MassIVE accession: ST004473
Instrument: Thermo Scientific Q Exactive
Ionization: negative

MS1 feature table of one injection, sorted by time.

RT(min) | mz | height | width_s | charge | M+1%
4.34 | 405.914 | 2.3e5 | 2 | - | -
4.36 | 405.902 | 3.3e5 | 4 | 1 | 28
4.41 | 116.973 | 4.1e5 | 96 | - | -
4.44 | 586.125 | 4.4e5 | 32 | 1 | 44
4.44 | 406.428 | 3.9e5 | 14 | 1 | 27
4.45 | 332.059 | 3.3e5 | 27 | - | -
4.45 | 534.124 | 3.1e5 | 32 | - | -
4.49 | 106.041 | 2.4e5 | 4 | - | -
4.50 | 406.421 | 2.3e5 | 2 | - | -
4.52 | 406.428 | 3.4e5 | 7 | - | -
4.52 | 405.899 | 2.3e5 | 1 | - | -
4.53 | 405.913 | 2.8e5 | 5 | 1 | 27
4.88 | 330.919 | 2.6e5 | 96 | - | -
5.03 | 106.041 | 4.1e5 | 3 | - | -
5.09 | 252.942 | 2.3e5 | 120 | - | -
5.25 | 171.103 | 9.2e5 | 23 | - | -
5.49 | 106.041 | 2.6e5 | 2 | - | -
5.87 | 106.041 | 2.9e5 | 3 | - | -
5.88 | 514.285 | 3.4e5 | 32 | - | -
6.09 | 550.663 | 2.5e5 | 13 | - | -
6.11 | 98.949 | 3.9e5 | 5 | - | -
6.16 | 500.322 | 6.2e5 | 88 | - | -
6.25 | 169.070 | 4.1e5 | 65 | - | -
6.32 | 496.328 | 2.4e5 | 17 | - | -
6.34 | 206.040 | 4.3e5 | 68 | - | -
6.35 | 479.991 | 3.4e5 | 47 | - | -
6.37 | 446.653 | 3.9e5 | 56 | - | -
6.37 | 783.006 | 3.4e5 | 67 | - | -
6.37 | 730.003 | 2.4e5 | 19 | - | -
6.38 | 785.669 | 2.8e5 | 3 | - | -
6.38 | 801.340 | 2.6e5 | 65 | - | -
6.38 | 802.671 | 2.7e5 | 42 | - | -
6.39 | 496.994 | 4.3e5 | 68 | - | -
6.39 | 766.670 | 2.6e5 | 42 | - | -
6.44 | 204.043 | 1.2e6 | 71 | - | -
6.45 | 839.005 | 2.8e5 | 23 | - | -
6.46 | 517.324 | 4.6e5 | 78 | - | -
6.46 | 515.327 | 3.6e5 | 25 | - | -
6.55 | 802.006 | 2.9e5 | 29 | - | -
6.58 | 836.010 | 4.8e5 | 33 | - | -
